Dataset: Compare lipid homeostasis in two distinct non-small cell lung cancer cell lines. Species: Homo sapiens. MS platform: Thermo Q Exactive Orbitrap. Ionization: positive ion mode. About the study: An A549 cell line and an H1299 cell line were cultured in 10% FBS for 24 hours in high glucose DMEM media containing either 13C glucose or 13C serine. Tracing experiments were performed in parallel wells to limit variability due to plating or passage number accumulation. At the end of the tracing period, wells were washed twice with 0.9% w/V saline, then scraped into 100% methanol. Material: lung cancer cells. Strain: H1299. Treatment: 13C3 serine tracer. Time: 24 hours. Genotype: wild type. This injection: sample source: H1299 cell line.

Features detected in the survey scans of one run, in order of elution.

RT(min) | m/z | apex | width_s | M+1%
1.62 | 557.0430 | 3.6e5 | 24 | -
1.62 | 444.6733 | 3.4e5 | 11 | -
1.62 | 295.1577 | 3.4e5 | 9 | -
1.62 | 257.9495 | 3.2e5 | 22 | -
1.62 | 480.8330 | 3.1e5 | 15 | -
1.62 | 610.5632 | 3.0e5 | 9 | -
1.62 | 340.8206 | 3.0e5 | 19 | -
1.62 | 328.1390 | 2.9e5 | 9 | -
1.62 | 392.7057 | 2.8e5 | 13 | -
1.62 | 666.5249 | 2.7e5 | 8 | -
1.62 | 318.7731 | 2.6e5 | 11 | -
1.62 | 572.6550 | 2.5e5 | 9 | -
1.62 | 328.7559 | 2.4e5 | 11 | -
1.62 | 426.8685 | 2.2e5 | 10 | -
1.62 | 463.7725 | 2.2e5 | 7 | -
1.62 | 668.5220 | 2.1e5 | 7 | -
1.62 | 401.8200 | 2.1e5 | 8 | -
1.62 | 510.7024 | 1.8e5 | 6 | -
1.62 | 500.0881 | 1.8e5 | 14 | -
1.62 | 423.0636 | 1.7e5 | 8 | -
1.63 | 258.8174 | 1.4e6 | 12 | -
1.63 | 446.6703 | 8.0e5 | 12 | -
1.63 | 546.6136 | 6.6e5 | 9 | -
1.63 | 270.7974 | 5.9e5 | 18 | -
1.63 | 336.8265 | 4.8e5 | 15 | -
1.63 | 604.5722 | 4.7e5 | 9 | -
1.63 | 424.8715 | 4.1e5 | 14 | -
1.63 | 514.6965 | 3.2e5 | 13 | -
1.63 | 364.8651 | 3.1e5 | 17 | -
1.63 | 563.7546 | 3.1e5 | 13 | -
1.63 | 540.7887 | 3.0e5 | 15 | -
1.63 | 664.5279 | 2.8e5 | 8 | -
1.63 | 346.0467 | 2.8e5 | 41 | -
1.63 | 570.6581 | 2.7e5 | 10 | -
1.63 | 502.6319 | 2.3e5 | 12 | -
1.64 | 396.7822 | 8.0e5 | 14 | -
1.64 | 618.7469 | 6.2e5 | 13 | -
1.64 | 366.9130 | 5.7e5 | 17 | -
1.64 | 608.5663 | 5.5e5 | 9 | -
1.64 | 274.7915 | 3.9e5 | 19 | -
1.64 | 287.8998 | 3.3e5 | 20 | -
1.64 | 436.6873 | 2.6e5 | 12 | -
1.64 | 528.6735 | 2.5e5 | 11 | -
1.64 | 335.9257 | 2.3e5 | 15 | -
1.64 | 469.8850 | 2.2e5 | 19 | -
1.64 | 317.1398 | 2.1e5 | 31 | -
1.64 | 600.7444 | 2.1e5 | 9 | -
1.64 | 404.6856 | 2.0e5 | 14 | -
1.64 | 519.7341 | 1.9e5 | 8 | -
1.64 | 681.6691 | 1.9e5 | 6 | -
1.64 | 405.8529 | 1.8e5 | 13 | -
1.64 | 420.8266 | 1.4e6 | 18 | -
1.64 | 280.8649 | 1.0e6 | 17 | -
1.64 | 272.7945 | 7.7e5 | 16 | -
1.64 | 506.6262 | 6.7e5 | 12 | -
1.64 | 394.7851 | 5.4e5 | 15 | -
1.64 | 390.7087 | 5.4e5 | 14 | -
1.64 | 398.7792 | 5.3e5 | 14 | -
1.64 | 536.7440 | 5.1e5 | 15 | -
1.64 | 476.7882 | 4.9e5 | 15 | -
1.64 | 308.9544 | 4.5e5 | 17 | -
1.64 | 566.5818 | 4.2e5 | 12 | -
1.64 | 538.7410 | 4.2e5 | 15 | -
1.64 | 450.6644 | 4.2e5 | 13 | -
1.64 | 422.8745 | 3.6e5 | 18 | -
1.64 | 702.7472 | 3.5e5 | 16 | -
1.64 | 452.7437 | 2.9e5 | 15 | -
1.64 | 626.5375 | 2.8e5 | 10 | -
1.64 | 654.6581 | 2.5e5 | 11 | -
1.64 | 277.9674 | 2.3e5 | 17 | -
1.64 | 504.8777 | 2.0e5 | 14 | -
1.64 | 658.7029 | 1.9e5 | 8 | -
1.64 | 588.6294 | 1.8e5 | 7 | -
1.64 | 458.7348 | 1.8e5 | 9 | -
1.64 | 662.5309 | 1.8e5 | 5 | -
1.65 | 278.8681 | 1.1e6 | 16 | -
1.65 | 422.8236 | 7.1e5 | 18 | -
1.65 | 504.6289 | 5.4e5 | 12 | -
1.65 | 504.8267 | 4.9e5 | 19 | -
1.65 | 508.6231 | 4.3e5 | 10 | -
1.65 | 456.7378 | 4.2e5 | 14 | -
1.65 | 330.7531 | 4.1e5 | 14 | -
1.65 | 260.8146 | 3.8e5 | 12 | -
1.65 | 386.7145 | 3.8e5 | 12 | -
1.65 | 596.6995 | 3.4e5 | 13 | -
1.65 | 620.5463 | 3.0e5 | 12 | -
1.65 | 350.1208 | 2.9e5 | 31 | -
1.65 | 736.6613 | 2.8e5 | 12 | -
1.65 | 506.8749 | 2.7e5 | 20 | -
1.65 | 463.8116 | 2.4e5 | 24 | -
1.65 | 544.6164 | 2.2e5 | 7 | -
1.65 | 568.5786 | 2.1e5 | 12 | -
1.65 | 615.0014 | 2.1e5 | 12 | -
1.65 | 662.1405 | 2.1e5 | 12 | -
1.65 | 337.9227 | 1.9e5 | 12 | -
1.65 | 630.6135 | 1.9e5 | 6 | -
1.65 | 656.7060 | 1.8e5 | 6 | -
1.65 | 574.6522 | 1.8e5 | 4 | -
1.65 | 579.7287 | 1.7e5 | 5 | -
1.66 | 560.7884 | 7.6e5 | 16 | -
1.66 | 388.7116 | 6.3e5 | 16 | -
1.66 | 274.9644 | 4.4e5 | 24 | -
1.66 | 676.7057 | 3.1e5 | 14 | -
1.66 | 534.7469 | 2.8e5 | 13 | -
1.66 | 318.0947 | 2.7e5 | 7 | -
1.66 | 610.6765 | 2.5e5 | 12 | -
1.66 | 345.8972 | 2.3e5 | 20 | -
1.66 | 471.8820 | 2.1e5 | 16 | -
1.66 | 521.7702 | 1.9e5 | 10 | -
1.66 | 622.7410 | 1.8e5 | 11 | -
1.66 | 520.6031 | 1.8e5 | 7 | -
1.67 | 622.5432 | 5.2e5 | 10 | -
1.67 | 594.7026 | 3.5e5 | 15 | -
1.67 | 258.0743 | 3.4e5 | 6 | -
1.67 | 332.7501 | 3.0e5 | 16 | -
1.67 | 446.9190 | 2.2e5 | 26 | -
1.67 | 304.0086 | 2.1e5 | 20 | -
1.67 | 670.8815 | 1.8e5 | 15 | -
1.68 | 726.7920 | 3.7e5 | 16 | -
1.68 | 393.0830 | 2.5e5 | 25 | -
1.68 | 390.9573 | 2.4e5 | 26 | -
1.68 | 522.6001 | 2.0e5 | 8 | -
1.68 | 523.9765 | 1.8e5 | 19 | -
1.69 | 478.7853 | 7.8e5 | 18 | -
1.69 | 586.8299 | 4.8e5 | 18 | -
1.69 | 347.0848 | 4.5e5 | 12 | -
1.69 | 332.1099 | 3.3e5 | 13 | -
1.69 | 552.7179 | 3.3e5 | 17 | -
1.69 | 349.9414 | 2.5e5 | 16 | -
1.69 | 520.9737 | 2.3e5 | 18 | -
1.69 | 542.7858 | 2.1e5 | 13 | -
1.69 | 380.8899 | 2.1e5 | 26 | -
1.69 | 588.8777 | 2.0e5 | 20 | -
1.69 | 406.6828 | 2.0e5 | 6 | -
1.70 | 302.9123 | 1.1e6 | 21 | -
1.70 | 500.8327 | 8.1e5 | 19 | -
1.70 | 436.8006 | 7.4e5 | 19 | -
1.70 | 724.7946 | 5.7e5 | 17 | -
1.70 | 644.7884 | 4.8e5 | 17 | -
1.70 | 480.7823 | 4.5e5 | 17 | -
1.70 | 576.7625 | 4.5e5 | 21 | -
1.70 | 412.7562 | 4.1e5 | 19 | -
1.70 | 294.8421 | 3.8e5 | 21 | -
1.70 | 678.7025 | 3.2e5 | 15 | -
1.70 | 530.6704 | 2.5e5 | 11 | -
1.70 | 652.6612 | 2.3e5 | 10 | -
1.70 | 448.9161 | 2.2e5 | 23 | -
1.70 | 352.8004 | 2.1e5 | 7 | -
1.70 | 498.8043 | 2.1e5 | 21 | -
1.70 | 598.6966 | 2.0e5 | 7 | -
1.70 | 670.6320 | 1.9e5 | 8 | -
1.70 | 632.7237 | 1.8e5 | 9 | -
1.70 | 316.1364 | 1.6e6 | 30 | -
1.70 | 331.0018 | 1.2e6 | 26 | -
1.70 | 502.8298 | 1.0e6 | 22 | -
1.70 | 362.8680 | 8.2e5 | 21 | -
1.70 | 582.8358 | 7.5e5 | 19 | -
1.70 | 642.7915 | 7.2e5 | 17 | -
1.70 | 700.7501 | 5.3e5 | 16 | -
1.70 | 338.8236 | 5.3e5 | 16 | -
1.70 | 640.7945 | 4.4e5 | 17 | -
1.70 | 558.7915 | 4.3e5 | 16 | -
1.70 | 562.7853 | 4.2e5 | 17 | -
1.70 | 634.7210 | 3.1e5 | 17 | -
1.70 | 282.8619 | 3.1e5 | 19 | -
1.70 | 326.0305 | 2.7e5 | 34 | -
1.70 | 616.7501 | 2.7e5 | 16 | -
1.70 | 472.7120 | 2.6e5 | 17 | -
1.70 | 388.9095 | 2.5e5 | 24 | -
1.70 | 322.9313 | 2.5e5 | 24 | -
1.70 | 692.6799 | 2.5e5 | 10 | -
1.70 | 354.7975 | 2.4e5 | 23 | -
1.70 | 411.9264 | 2.3e5 | 25 | -
1.70 | 351.9384 | 2.2e5 | 13 | -
1.71 | 524.8773 | 1.2e6 | 24 | 13
1.71 | 360.8709 | 8.6e5 | 20 | -
1.71 | 518.8039 | 6.2e5 | 21 | -
1.71 | 746.8420 | 3.8e5 | 19 | -
1.71 | 414.7532 | 2.9e5 | 18 | -
1.71 | 470.7149 | 2.9e5 | 18 | -
1.71 | 636.7180 | 2.9e5 | 21 | -
1.71 | 718.7213 | 2.7e5 | 17 | -
1.71 | 380.8393 | 2.1e5 | 13 | -
1.71 | 694.6769 | 1.9e5 | 10 | -
1.71 | 540.7382 | 1.8e5 | 8 | -
1.71 | 405.9711 | 1.7e5 | 13 | -
1.72 | 441.2973 | 1.3e6 | 28 | 24
1.72 | 418.8296 | 1.1e6 | 19 | -
1.72 | 376.8449 | 4.3e5 | 24 | -
1.72 | 620.7439 | 3.9e5 | 17 | -
1.72 | 578.7594 | 3.3e5 | 16 | -
1.72 | 410.7590 | 2.8e5 | 18 | -
1.72 | 610.9253 | 2.5e5 | 22 | -
1.73 | 386.9125 | 1.6e6 | 21 | -
1.73 | 460.8451 | 9.9e5 | 22 | -
1.73 | 664.8391 | 6.6e5 | 19 | -
1.73 | 446.8682 | 6.1e5 | 23 | -
1.73 | 394.3006 | 4.7e5 | 85 | -
1.73 | 722.7976 | 3.8e5 | 19 | -
1.73 | 296.8389 | 3.7e5 | 17 | -
1.73 | 530.9191 | 3.6e5 | 23 | -
1.73 | 528.9222 | 3.2e5 | 23 | -
1.73 | 496.7564 | 2.9e5 | 18 | -
1.73 | 554.7150 | 2.7e5 | 22 | -
1.73 | 455.3128 | 2.7e5 | 22 | -
1.73 | 734.6645 | 2.2e5 | 10 | -
1.73 | 411.0513 | 2.1e5 | 14 | -
1.73 | 288.7684 | 1.9e5 | 7 | -
1.73 | 289.9357 | 1.8e5 | 19 | -
1.74 | 307.0437 | 1.2e6 | 15 | 15
1.74 | 584.8329 | 9.4e5 | 20 | -
1.74 | 388.9604 | 4.2e5 | 20 | -
1.74 | 740.7687 | 3.8e5 | 18 | -
1.74 | 716.7243 | 3.3e5 | 15 | -
1.74 | 461.8143 | 2.3e5 | 14 | -
1.74 | 324.9284 | 1.9e5 | 12 | -
1.74 | 640.5144 | 1.8e5 | 9 | -
1.75 | 291.0697 | 1.2e6 | 25 | -
1.75 | 458.8480 | 1.0e6 | 20 | -
1.75 | 434.8035 | 6.4e5 | 20 | -
1.75 | 378.8420 | 5.0e5 | 19 | -
1.75 | 318.8863 | 4.3e5 | 21 | -
1.75 | 413.2659 | 4.0e5 | 28 | -
1.75 | 574.7654 | 3.0e5 | 20 | -
1.75 | 492.7623 | 2.8e5 | 19 | -
1.75 | 612.6736 | 2.5e5 | 13 | -
1.75 | 698.7529 | 2.5e5 | 15 | -
1.75 | 713.9308 | 2.1e5 | 11 | -
1.76 | 666.8360 | 8.5e5 | 18 | -
1.76 | 304.9094 | 6.3e5 | 25 | -
1.76 | 390.0105 | 4.3e5 | 27 | -
1.76 | 494.7594 | 4.2e5 | 18 | -
1.76 | 668.8329 | 4.1e5 | 18 | -
1.76 | 658.7655 | 4.1e5 | 18 | -
1.76 | 528.8712 | 3.8e5 | 22 | -
1.76 | 254.8544 | 2.4e5 | 19 | -
1.76 | 343.9542 | 2.3e5 | 31 | -
1.76 | 447.9691 | 2.2e5 | 23 | -
1.76 | 586.8811 | 2.0e5 | 10 | -
1.76 | 456.0398 | 2.0e5 | 22 | -
1.76 | 318.0243 | 2.0e5 | 17 | -
1.76 | 410.2746 | 1.9e5 | 49 | -
1.77 | 688.8834 | 8.7e5 | 20 | -
1.77 | 690.8803 | 8.3e5 | 20 | -
1.77 | 348.0124 | 7.3e5 | 27 | -
1.77 | 402.8866 | 7.3e5 | 23 | -
1.77 | 320.8834 | 3.5e5 | 18 | -
1.77 | 403.9098 | 2.5e5 | 29 | -
1.77 | 261.1307 | 2.5e5 | 27 | -
1.77 | 452.7747 | 2.2e5 | 18 | -
1.77 | 556.8250 | 2.1e5 | 17 | -
1.77 | 382.8870 | 1.9e5 | 28 | -
1.77 | 698.7836 | 1.9e5 | 13 | -
1.77 | 550.9188 | 1.3e6 | 23 | -
1.77 | 606.8804 | 1.1e6 | 21 | -
1.77 | 573.9698 | 5.6e5 | 23 | -
1.77 | 287.9386 | 5.2e5 | 27 | -
1.77 | 328.9539 | 5.1e5 | 26 | -
1.77 | 438.7978 | 4.3e5 | 21 | -
1.77 | 467.9219 | 3.7e5 | 20 | -
1.77 | 309.9472 | 3.1e5 | 26 | -
1.77 | 472.9604 | 2.9e5 | 25 | -
1.77 | 520.8010 | 2.9e5 | 19 | -
1.77 | 742.7657 | 2.8e5 | 18 | -
1.77 | 377.1251 | 2.7e5 | 16 | -
1.77 | 546.8934 | 1.8e5 | 13 | -
1.78 | 326.9568 | 1.4e6 | 29 | -
1.78 | 632.9216 | 9.9e5 | 20 | -
1.78 | 285.9956 | 6.7e5 | 36 | -
1.78 | 495.0080 | 6.0e5 | 24 | -
1.78 | 600.8068 | 5.2e5 | 23 | -
1.78 | 516.8067 | 4.5e5 | 21 | -
1.78 | 470.9635 | 4.1e5 | 24 | -
1.78 | 462.8423 | 4.1e5 | 20 | -
1.78 | 602.8039 | 3.1e5 | 18 | -
1.78 | 476.8192 | 3.0e5 | 18 | -
1.78 | 303.9908 | 2.7e5 | 26 | -
1.78 | 692.8772 | 2.6e5 | 21 | -
1.78 | 474.8221 | 2.6e5 | 19 | -
1.78 | 626.8484 | 2.3e5 | 17 | -
1.78 | 264.9230 | 2.2e5 | 18 | -
1.78 | 348.9729 | 2.0e5 | 16 | -
1.78 | 640.1587 | 2.0e5 | 7 | -
1.78 | 495.9265 | 1.9e5 | 7 | -
1.78 | 370.0355 | 1.7e5 | 9 | -
1.78 | 722.8285 | 1.7e5 | 7 | -
1.79 | 542.8483 | 7.1e5 | 21 | -
1.79 | 302.0116 | 5.7e5 | 23 | -
1.79 | 265.1117 | 4.5e5 | 36 | -
1.79 | 598.8097 | 4.4e5 | 20 | -
1.79 | 660.7626 | 3.1e5 | 19 | -
1.79 | 416.8634 | 3.1e5 | 17 | -
1.79 | 317.9856 | 3.0e5 | 21 | -
1.79 | 656.7686 | 2.7e5 | 17 | -
1.79 | 738.7716 | 2.5e5 | 17 | -
1.79 | 281.0889 | 2.3e5 | 18 | -
1.79 | 291.9828 | 2.3e5 | 26 | -
1.79 | 568.9406 | 2.1e5 | 13 | -
1.79 | 378.0121 | 2.0e5 | 26 | -
1.79 | 369.0668 | 1.8e5 | 13 | -
1.79 | 544.8960 | 1.8e5 | 5 | -
1.80 | 630.9248 | 1.6e6 | 23 | -
1.80 | 299.0087 | 1.6e6 | 27 | -
1.80 | 624.8512 | 6.2e5 | 18 | -
1.80 | 682.8100 | 5.5e5 | 18 | -
1.80 | 648.8957 | 4.6e5 | 17 | -
1.80 | 610.8742 | 3.7e5 | 19 | -
1.80 | 684.8071 | 2.8e5 | 15 | -
1.80 | 324.1027 | 2.4e5 | 30 | -
1.80 | 353.9677 | 2.3e5 | 25 | -
1.80 | 415.0017 | 2.3e5 | 21 | -
1.80 | 401.9126 | 2.2e5 | 28 | -
1.81 | 608.8774 | 1.1e6 | 20 | -
1.81 | 278.8993 | 6.9e5 | 19 | -
1.81 | 346.9757 | 4.6e5 | 20 | -
1.81 | 332.9988 | 3.8e5 | 21 | -
1.81 | 435.9708 | 3.5e5 | 23 | -
1.81 | 497.0048 | 2.6e5 | 19 | -
1.81 | 486.8869 | 2.6e5 | 17 | -
1.81 | 483.8957 | 1.9e5 | 6 | -
1.81 | 634.9186 | 1.8e5 | 15 | -
1.82 | 400.8894 | 1.1e6 | 21 | -
1.82 | 282.0957 | 6.6e5 | 19 | -
1.82 | 342.9308 | 6.3e5 | 25 | -
1.82 | 622.8542 | 5.7e5 | 20 | -
1.82 | 498.8665 | 3.9e5 | 20 | -
1.82 | 517.9739 | 3.4e5 | 21 | -
1.82 | 460.0153 | 3.2e5 | 17 | -
1.82 | 264.0138 | 3.1e5 | 41 | -
1.82 | 252.8574 | 3.0e5 | 19 | -
1.82 | 500.8636 | 2.9e5 | 16 | -
1.82 | 493.9295 | 2.7e5 | 24 | -
1.82 | 692.9284 | 2.1e5 | 12 | -
1.82 | 407.1270 | 1.8e5 | 17 | -
1.82 | 616.7807 | 1.8e5 | 4 | -
1.83 | 410.9570 | 1.8e6 | 26 | 11
1.83 | 712.9279 | 1.1e6 | 21 | -
1.83 | 296.0095 | 7.4e5 | 27 | -
1.83 | 577.0111 | 5.6e5 | 21 | -
1.83 | 298.0248 | 5.2e5 | 25 | -
1.83 | 351.0685 | 3.5e5 | 24 | -
1.83 | 634.9697 | 3.3e5 | 23 | -
1.83 | 659.0142 | 3.2e5 | 16 | -
1.83 | 299.0669 | 2.7e5 | 17 | -
1.83 | 716.9730 | 2.4e5 | 8 | -
1.83 | 317.0299 | 2.0e5 | 19 | -
1.83 | 364.1211 | 1.7e5 | 19 | -
1.84 | 276.9019 | 1.7e6 | 20 | -
1.84 | 482.8926 | 1.6e6 | 21 | -
1.84 | 574.9629 | 1.0e6 | 27 | -
1.84 | 564.8957 | 9.7e5 | 19 | -
1.84 | 540.8512 | 7.4e5 | 20 | -
1.84 | 381.0791 | 7.1e5 | 26 | -
1.84 | 714.9247 | 7.1e5 | 22 | -
1.84 | 273.0432 | 5.4e5 | 25 | -
1.84 | 706.8545 | 5.1e5 | 16 | -
1.84 | 354.0244 | 3.6e5 | 20 | -
1.84 | 389.0404 | 3.6e5 | 25 | -
1.84 | 286.0158 | 3.4e5 | 17 | -
1.84 | 737.9755 | 2.8e5 | 19 | -
1.84 | 368.0287 | 2.7e5 | 34 | -
1.84 | 425.9370 | 2.4e5 | 17 | -
1.84 | 558.8223 | 2.1e5 | 18 | -
1.84 | 708.8516 | 2.0e5 | 12 | -
1.84 | 484.8897 | 1.1e6 | 21 | -
1.84 | 457.2710 | 3.3e5 | 26 | -
1.84 | 544.8454 | 2.9e5 | 19 | -
1.84 | 392.0172 | 2.8e5 | 27 | -
1.84 | 549.9260 | 2.6e5 | 16 | -
1.84 | 631.9282 | 2.5e5 | 20 | -
1.84 | 480.0335 | 2.4e5 | 20 | -
1.84 | 694.9251 | 2.3e5 | 10 | -
1.84 | 425.9571 | 2.1e5 | 16 | -
1.84 | 367.9987 | 2.1e5 | 22 | -
1.84 | 538.1983 | 2.1e5 | 12 | -
1.84 | 311.9829 | 2.0e5 | 12 | -
1.84 | 384.0147 | 1.9e5 | 17 | -
1.84 | 644.0398 | 1.8e5 | 17 | -
1.84 | 301.9695 | 1.8e5 | 15 | -
1.85 | 426.9312 | 9.4e5 | 18 | -
1.85 | 508.9342 | 8.1e5 | 20 | -
1.85 | 704.8576 | 4.7e5 | 17 | -
1.85 | 284.0090 | 4.5e5 | 23 | -
1.85 | 680.8131 | 4.3e5 | 17 | -
1.85 | 421.1320 | 4.1e5 | 14 | -
1.85 | 449.1465 | 3.5e5 | 7 | -
1.85 | 427.0884 | 3.3e5 | 15 | -
1.85 | 562.0366 | 3.1e5 | 14 | -
1.85 | 580.8698 | 2.6e5 | 16 | -
1.85 | 640.8253 | 2.4e5 | 15 | -
1.85 | 552.9155 | 2.4e5 | 15 | -
1.85 | 582.8668 | 2.3e5 | 16 | -
1.85 | 592.9851 | 2.2e5 | 13 | -
1.85 | 350.0118 | 2.2e5 | 16 | -
1.85 | 636.9666 | 2.0e5 | 9 | -
1.85 | 630.0240 | 1.8e5 | 5 | -
1.86 | 338.1183 | 6.1e5 | 31 | -
1.86 | 344.9279 | 2.8e5 | 21 | -
1.86 | 686.9171 | 2.6e5 | 12 | -
1.86 | 510.9821 | 2.4e5 | 16 | -
